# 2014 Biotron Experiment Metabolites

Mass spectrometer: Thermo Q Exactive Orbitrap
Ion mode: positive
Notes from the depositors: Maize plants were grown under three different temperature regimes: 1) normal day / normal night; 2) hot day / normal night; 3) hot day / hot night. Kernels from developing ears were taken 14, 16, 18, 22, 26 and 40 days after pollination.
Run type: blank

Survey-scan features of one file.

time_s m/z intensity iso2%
2 85.0404 6.1e6 7
2 92.0377 3.2e6 2
2 93.0455 2.9e6 -
2 95.0566 2.7e6 -
2 79.0299 2.7e6 -
2 95.0610 2.3e6 -
2 91.0298 1.1e6 -
2 82.0490 6.0e5 -
2 83.0567 5.4e5 -
2 106.0532 5.0e5 -
3 162.0797 7.3e5 -
4 112.0631 5.5e6 -
4 126.0665 5.1e6 -
4 84.0564 4.8e6 -
4 153.0897 2.0e6 -
4 167.0931 1.4e6 -
4 110.0471 6.7e5 -
4 83.0612 2.1e7 -
4 113.0462 4.5e6 -
4 127.0732 3.8e6 -
4 126.0779 3.0e6 -
4 170.0787 2.8e6 -
4 212.1187 2.6e6 -
4 141.0886 1.9e6 -
4 171.0627 1.8e6 -
4 112.0873 1.7e6 -
4 98.0720 1.7e6 -
4 125.0826 1.6e6 -
4 111.0669 1.6e6 -
4 136.0620 1.1e6 -
4 154.0839 1.1e6 -
4 169.0837 1.0e6 -
4 85.0517 9.8e5 -
4 151.0729 9.8e5 -
4 143.0682 9.6e5 -
4 139.0732 8.6e5 -
4 140.0571 8.5e5 -
4 100.0513 8.2e5 -
4 113.0714 7.4e5 -
4 120.0258 7.2e5 -
4 165.0888 6.9e5 -
4 123.0662 6.8e5 -
4 124.0624 6.5e5 -
4 125.0712 6.4e5 -
4 111.0918 6.4e5 -
4 97.0515 6.3e5 -
4 180.0982 6.2e5 -
4 139.0617 5.8e5 -
4 86.0357 5.1e5 -
4 85.0768 5.1e5 -
5 101.0716 1.6e7 -
5 109.5228 1.4e7 -
5 105.0430 7.9e6 -
5 181.9886 5.5e6 -
5 127.0620 2.1e6 -
5 110.0331 1.8e6 -
5 112.0510 1.1e6 -
5 74.0973 1.1e6 -
5 86.0972 9.5e5 -
5 97.0768 8.5e5 -
5 110.0448 8.3e5 -
5 128.0458 6.2e5 -
5 121.0514 5.6e5 -
5 135.0668 5.0e5 -
5 116.1075 4.9e5 -
5 154.9905 2.7e7 2
5 141.9588 2.6e7 1
5 102.0345 2.1e7 -
5 113.9642 1.0e7 -
5 287.8893 6.2e6 -
5 122.5476 4.5e6 -
5 119.0259 3.6e6 -
5 81.5213 2.8e6 -
5 102.5362 1.8e6 -
5 152.9951 1.5e6 -
5 110.0077 1.4e6 -
5 139.9634 1.3e6 -
5 112.5202 1.0e6 -
5 140.9619 8.7e5 -
5 91.5053 8.6e5 -
5 327.9181 8.5e5 -
5 174.9993 8.0e5 -
5 285.8935 7.2e5 -
5 154.4859 7.0e5 -
5 148.4748 5.8e5 -
5 104.0309 4.9e5 -
6 167.0131 8.6e6 -
6 159.9694 4.8e6 -
6 200.9959 4.6e6 -
6 90.5266 3.7e6 -
6 99.0560 3.1e6 -
6 111.0396 2.7e6 -
6 99.5129 2.4e6 -
6 98.0144 2.4e6 -
6 77.9994 1.5e6 -
6 234.9566 1.3e6 -
6 195.9937 1.2e6 -
6 162.9985 1.2e6 -
6 99.0130 9.7e5 -
6 100.5107 9.5e5 -
6 131.9745 7.2e5 -
6 312.9430 6.9e5 -
6 271.9165 6.8e5 -
6 115.0508 5.9e5 -
6 153.9935 5.6e5 -
6 129.0549 4.9e5 -
6 145.0355 1.5e6 -
6 86.0609 1.1e6 -
6 208.0396 1.1e6 -
6 113.0603 1.1e6 -
6 126.0554 1.0e6 -
6 199.9881 9.7e5 -
6 127.0393 8.6e5 -
6 122.0601 7.6e5 -
6 147.0311 7.4e5 -
6 158.9615 7.1e5 -
6 171.9932 6.9e5 -
6 116.0711 6.9e5 -
6 124.0397 6.8e5 -
6 87.0561 6.7e5 -
6 128.0709 6.7e5 -
6 173.0304 6.5e5 -
6 143.0399 6.3e5 -
6 112.0398 5.4e5 -
6 124.0510 5.0e5 -
6 111.0559 6.6e5 -
6 97.0404 6.4e5 -
6 123.0558 5.2e5 -
7 124.0397 5.7e5 -
7 111.0446 5.9e5 -
8 94.0658 5.0e5 -
8 72.0817 4.9e5 -
9 102.0920 6.2e5 -
9 85.0656 5.6e5 -
9 99.0811 5.9e5 -
10 99.0448 8.3e5 -
10 185.0235 7.5e5 -
10 115.0759 2.6e6 -
11 129.0913 1.4e6 -
11 143.1070 1.3e6 -
11 127.0756 7.2e5 -
11 87.0448 6.7e5 -
11 141.0913 5.9e5 -
11 125.0966 5.5e5 -
11 101.0603 2.0e6 -
11 90.0557 1.9e6 -
11 85.0292 7.9e5 -
12 74.0609 6.3e6 -
13 99.5318 1.9e6 -
13 122.5476 7.0e5 -
13 139.9824 1.2e6 -
14 88.0764 1.4e6 -
14 74.0609 6.8e6 -
16 119.0821 1.6e6 -
21 79.0187 8.6e5 -
23 74.0609 6.1e6 -
27 150.0144 6.4e5 -
32 88.0239 9.1e5 -
32 74.0609 4.8e6 -
37 140.0684 1.4e6 -
39 116.9667 6.3e5 -
39 160.1809 9.1e5 -
40 128.0197 1.8e6 14
40 105.0040 9.5e5 14
40 151.0356 7.6e5 12
40 146.0300 6.8e5 -
41 74.0609 4.0e6 -
41 159.9695 2.6e6 6
41 136.9535 1.1e6 -
41 118.9432 8.2e5 -
43 170.9580 7.3e5 -
44 158.9644 1.0e6 -
44 220.9346 7.9e5 -
44 90.9773 1.6e6 -
44 226.9512 7.5e5 -
44 142.0978 6.6e5 -
45 152.9475 7.7e5 -
47 114.0918 1.4e6 -
49 74.0609 3.4e6 -
50 136.9535 1.2e6 -
51 118.9432 7.8e5 -
52 139.9824 9.0e5 -
53 118.0869 3.3e6 -
53 140.0685 2.0e6 -
53 116.9666 6.1e5 -
53 74.0609 3.4e6 -
53 83.0612 6.9e5 -
54 99.0559 1.1e6 -
55 172.9924 5.0e5 -
55 172.9773 7.3e5 -
55 141.0141 6.2e5 -
55 187.0080 5.1e5 -
55 182.0291 1.0e6 -
56 158.0129 4.9e5 -
57 134.9969 5.2e5 -
57 155.0297 5.1e5 -
58 143.9970 3.0e6 -
58 125.9866 2.4e6 -
58 173.9851 9.4e5 -
58 150.9691 8.6e5 -
